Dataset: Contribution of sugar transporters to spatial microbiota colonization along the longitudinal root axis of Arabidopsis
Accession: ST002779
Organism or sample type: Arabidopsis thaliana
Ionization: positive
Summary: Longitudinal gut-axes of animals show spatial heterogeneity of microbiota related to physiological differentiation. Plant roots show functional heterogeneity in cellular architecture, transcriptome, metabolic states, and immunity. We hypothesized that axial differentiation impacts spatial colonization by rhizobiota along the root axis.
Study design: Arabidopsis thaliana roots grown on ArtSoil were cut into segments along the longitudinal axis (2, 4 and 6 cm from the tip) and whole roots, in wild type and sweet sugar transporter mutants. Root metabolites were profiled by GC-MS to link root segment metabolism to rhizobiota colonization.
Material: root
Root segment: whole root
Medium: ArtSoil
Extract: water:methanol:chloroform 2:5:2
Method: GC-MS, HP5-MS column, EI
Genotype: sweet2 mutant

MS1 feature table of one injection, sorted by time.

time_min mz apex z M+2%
10.00 239.1 4.5e3 - -
10.00 254.1 3.7e3 - -
10.00 97.0 2.9e3 - -
10.01 146.1 4.5e3 - -
10.03 72.1 1.3e4 - -
10.03 114.1 8.8e3 - -
10.03 143.1 6.7e3 1 -
10.03 128.1 6.5e3 - -
10.03 145.1 1.6e4 - -
10.03 111.1 6.5e3 1 -
10.03 219.1 2.6e3 - -
10.03 71.0 2.6e3 - -
10.03 95.1 2.6e3 - -
10.04 303.1 2.3e3 1 -
10.05 181.0 2.3e3 1 -
10.06 102.0 3.5e3 - -
10.07 220.1 1.2e4 1 12
10.07 154.0 6.6e3 1 -
10.07 275.1 2.1e3 1 -
10.07 83.0 2.4e3 - -
10.08 129.0 7.5e3 - -
10.08 159.1 4.1e3 - -
10.08 141.1 4.7e3 - -
10.08 104.0 2.3e3 - -
10.13 143.1 3.3e3 - -
10.14 103.0 7.1e3 - -
10.14 97.1 2.5e3 - -
10.14 219.1 3.3e3 - -
10.17 114.1 7.1e3 - -
10.17 72.0 5.1e3 - -
10.20 299.0 2.1e3 1 16
10.20 373.1 1.7e4 1 22
10.21 100.0 4.0e3 - -
10.21 146.1 3.8e3 - -
10.21 220.1 2.7e3 - -
10.22 117.0 1.8e4 1 9
10.22 116.1 1.6e4 - -
10.22 245.0 7.9e3 1 14
10.22 234.1 4.6e3 1 10
10.22 144.0 3.2e3 - -
10.22 129.1 3.0e3 - -
10.22 70.0 2.7e3 - -
10.22 159.0 2.4e3 - -
10.22 262.0 2.2e3 1 -
10.22 61.0 2.1e3 - -
10.22 202.0 2.7e3 - -
10.24 102.0 3.5e3 - -
10.24 218.0 2.8e3 1 -
10.27 228.0 3.0e3 1 -
10.27 210.9 2.5e3 1 -
10.28 249.1 3.7e3 - -
10.28 290.1 3.5e3 1 15
10.29 174.1 1.3e4 1 12
10.29 248.1 1.2e4 - -
10.29 86.0 3.1e3 - -
10.32 185.1 2.3e3 - -
10.32 257.0 2.1e3 1 -
10.33 129.1 2.5e3 - -
10.37 142.0 2.7e3 - -
10.38 129.1 3.8e3 - -
10.38 159.0 2.4e3 - -
10.39 70.0 2.6e3 - -
10.40 201.0 3.1e3 - -
10.40 205.0 2.2e3 - -
10.43 257.1 3.5e3 - -
10.44 142.0 3.4e3 - -
10.46 243.1 2.0e4 1 11
10.46 258.1 2.2e3 - -
10.49 156.0 3.3e3 - -
10.51 117.0 6.2e3 - -
10.51 132.0 3.1e3 - -
10.51 129.0 2.8e3 - -
10.51 229.1 7.6e3 1 14
10.53 218.0 2.4e3 - -
10.54 142.0 3.9e3 - -
10.57 283.2 4.8e3 1 15
10.57 70.0 2.2e3 - -
10.57 115.0 2.2e3 - -
10.57 224.0 8.3e3 1 7
10.57 337.1 2.9e3 1 12
10.57 82.0 2.2e3 - -
10.58 129.0 7.7e3 - -
10.58 157.0 5.4e3 - -
10.58 111.1 2.4e3 - -
10.58 83.0 2.1e3 - -
10.60 209.0 2.2e3 1 -
10.60 128.0 2.7e3 - -
10.62 187.1 3.3e3 - -
10.63 146.1 4.1e3 - -
10.66 142.0 3.2e3 - -
10.66 144.0 3.0e3 - -
10.72 255.1 6.3e3 1 22
10.72 70.1 3.9e3 - -
10.72 299.0 2.5e3 1 17
10.72 210.9 2.6e3 1 15
10.72 269.0 2.2e3 - -
10.77 139.0 5.6e3 1 -
10.78 229.1 4.3e3 - -
10.79 211.0 5.6e3 1 12
10.79 179.0 5.6e3 1 11
